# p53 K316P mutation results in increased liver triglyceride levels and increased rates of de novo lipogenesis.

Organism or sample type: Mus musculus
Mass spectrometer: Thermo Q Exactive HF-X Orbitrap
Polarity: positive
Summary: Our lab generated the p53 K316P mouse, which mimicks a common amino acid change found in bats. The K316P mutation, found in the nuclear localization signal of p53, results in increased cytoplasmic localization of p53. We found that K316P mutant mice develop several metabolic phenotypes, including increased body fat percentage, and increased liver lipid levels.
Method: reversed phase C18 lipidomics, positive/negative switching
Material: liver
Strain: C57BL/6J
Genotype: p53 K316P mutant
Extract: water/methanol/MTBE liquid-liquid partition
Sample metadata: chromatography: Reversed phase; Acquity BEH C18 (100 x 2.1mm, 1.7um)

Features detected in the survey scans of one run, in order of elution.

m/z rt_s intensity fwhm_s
887.7487 838 1.4e7 4
938.8146 838 1.3e7 7
1801.5232 838 1.2e7 5
892.7431 838 1.1e7 4
287.2372 838 9.6e6 5
243.2877 838 6.1e6 8
1424.3927 840 2.2e7 5
957.7920 840 2.2e7 11
1777.5158 840 1.6e7 7
937.8008 840 1.1e7 8
960.8009 840 1.1e7 11
589.5178 840 1.0e7 9
794.7236 841 2.4e7 5
675.5352 841 2.3e7 5
521.4567 841 2.0e7 5
930.8465 842 1.2e7 9
863.7502 844 2.6e7 10
263.2372 844 1.6e7 8
617.5137 845 9.7e6 14
1733.4652 848 9.7e6 12
1777.5211 849 1.1e7 5
944.7203 850 6.7e6 7
1006.8805 850 5.8e6 10
992.8620 850 5.7e6 8
597.4887 852 2.3e7 10
901.7257 852 1.5e7 7
1498.4113 852 1.5e7 5
647.5032 852 1.3e7 8
1759.4803 852 7.9e6 12
1430.0123 852 7.4e6 12
1451.9912 852 6.8e6 10
953.7606 853 2.7e7 10
678.5537 853 1.5e7 8
714.6197 853 1.1e7 4
1742.5277 853 8.2e6 5
979.7778 853 5.8e6 5
845.7494 853 5.1e6 5
535.4728 853 4.5e6 5
865.7251 854 2.7e7 5
615.5352 854 2.4e7 7
959.8066 854 2.3e7 11
537.4886 854 1.6e7 7
679.5654 854 1.3e7 8
843.7454 854 1.1e7 7
971.7452 854 9.9e6 7
1026.8474 854 8.3e6 8
808.7393 854 8.2e6 8
243.2876 854 6.0e6 10
891.7403 856 2.5e7 8
994.8806 856 2.3e7 8
869.7603 856 2.1e7 8
1008.8967 856 1.7e7 8
1051.9148 856 1.3e7 5
981.7907 856 1.2e7 8
966.8439 856 9.4e6 10
895.7652 856 8.0e6 11
917.7551 856 7.2e6 7
1758.4768 856 6.8e6 8
1020.8945 856 6.8e6 5
1810.5063 856 5.9e6 5
1837.5302 856 5.8e6 7
980.8597 856 5.5e6 8
1035.9131 856 4.5e6 5
1785.4981 857 1.2e7 7
1805.5506 857 1.1e7 12
287.2368 857 1.0e7 5
613.5200 857 1.0e7 7
965.8343 857 5.7e6 10
495.4408 857 5.2e6 8
1831.5705 857 5.1e6 5
677.5504 859 2.7e7 10
982.8807 859 2.5e7 5
962.8168 859 1.7e7 8
1782.5571 860 1.7e7 4
1730.5288 860 9.5e6 6
523.4726 861 1.9e7 10
971.8832 861 1.4e7 16
1681.5145 861 1.0e7 12
865.7662 863 2.4e7 8
606.5454 863 1.3e7 11
218.6785 863 1.1e7 14
265.2525 863 6.2e6 8
945.8672 864 2.5e7 19
339.2893 864 1.9e7 15
313.2737 864 1.6e7 29
874.3120 864 1.3e7 8
527.4829 864 8.4e6 8
263.2369 865 1.4e7 9
831.7411 865 1.3e7 12
796.7389 865 1.0e7 12
1679.5082 865 8.4e6 11
1002.8511 869 1.8e7 8
970.8784 869 1.7e7 23
1736.4949 869 1.6e7 15
984.8955 869 1.4e7 22
649.5185 869 1.2e7 7
1711.4851 869 1.2e7 5
1762.5086 869 9.6e6 18
869.6989 869 8.7e6 12
1809.5879 869 4.8e6 8
1646.4486 871 1.8e7 5
921.7297 871 1.7e7 12
955.7744 871 1.2e7 7
948.8022 871 9.7e6 14
624.5071 871 7.5e6 5
1815.5492 871 6.2e6 8
949.7539 871 6.0e6 11
981.7870 871 5.7e6 7
961.8215 872 1.8e7 11
652.5390 872 1.2e7 11
929.7590 872 1.2e7 8
997.9013 872 9.1e6 11
933.8647 872 7.9e6 8
1789.5284 872 7.8e6 10
597.4881 872 7.7e6 10
537.4881 874 1.9e7 7
1079.9482 874 1.8e7 6
871.7679 874 1.7e7 10
847.7579 874 1.3e7 15
894.8620 874 7.5e6 10
1750.5098 874 7.2e6 6
1746.5622 874 6.4e6 7
587.5030 874 6.4e6 6
1720.5424 874 5.9e6 7
1036.9271 874 5.4e6 6
886.8583 874 4.7e6 7
1724.4951 874 3.9e6 6
940.8311 875 2.7e7 10
920.7726 875 2.4e7 10
919.7710 875 2.3e7 8
870.7529 875 1.9e7 11
810.7557 875 1.8e7 7
983.8041 875 1.8e7 10
868.8475 875 1.8e7 7
561.5242 875 9.2e6 5
964.8304 875 8.2e6 14
973.7636 875 8.2e6 7
561.4881 875 6.5e6 10
946.7884 875 5.9e6 8
758.5689 875 3.7e6 10
279.0937 875 3.0e6 10
797.7442 875 2.7e6 6
877.7267 876 1.7e7 8
996.8946 876 1.3e7 10
495.4413 876 9.5e6 7
740.6777 876 6.7e6 7
968.8629 876 6.2e6 8
663.4544 876 5.6e6 42
1030.8779 876 5.1e6 7
947.7450 878 2.3e7 10
842.8326 878 1.8e7 5
1588.4840 878 1.5e7 5
787.7553 878 1.3e7 5
1010.9111 878 1.0e7 10
966.8471 878 7.3e6 28
1765.5252 878 6.7e6 10
998.9079 878 6.1e6 8
338.3420 878 3.6e6 5
1721.4710 879 1.9e7 5
1720.4712 879 1.0e7 9
1786.5927 879 8.3e6 4
1813.6125 879 6.7e6 12
1787.6038 882 1.8e7 11
841.7639 882 1.1e7 9
218.6835 883 1.4e7 5
265.2525 883 7.7e6 9
833.7573 883 7.1e6 5
893.7966 883 4.8e6 11
247.2420 883 3.1e6 15
1683.5405 884 1.5e7 5
1714.5127 886 1.8e7 8
920.8614 886 1.4e7 11
871.7162 886 1.2e7 11
1664.4975 886 1.2e7 5
934.8761 886 1.1e7 14
867.7806 886 1.1e7 11
1814.6166 886 6.7e6 9
1688.4965 886 4.5e6 5
923.7461 887 2.7e7 11
1766.5394 887 2.4e7 8
972.8970 887 2.3e7 17
1792.5577 887 1.5e7 7
1661.5020 887 1.0e7 5
829.7264 887 5.8e6 12
986.9095 888 1.7e7 12
1794.4745 888 1.7e7 4
925.8044 888 1.5e7 14
963.8391 888 1.2e7 11
949.7606 888 1.1e7 8
681.5820 888 1.1e7 11
998.9107 888 9.8e6 7
910.7795 888 9.1e6 10
931.7715 888 8.4e6 10
1030.8781 888 5.6e6 5
946.7892 888 5.3e6 12
937.8220 890 2.8e7 10
905.7561 890 1.5e7 11
957.7921 890 1.3e7 7
948.8026 890 9.1e6 13
1012.9263 890 7.1e6 10
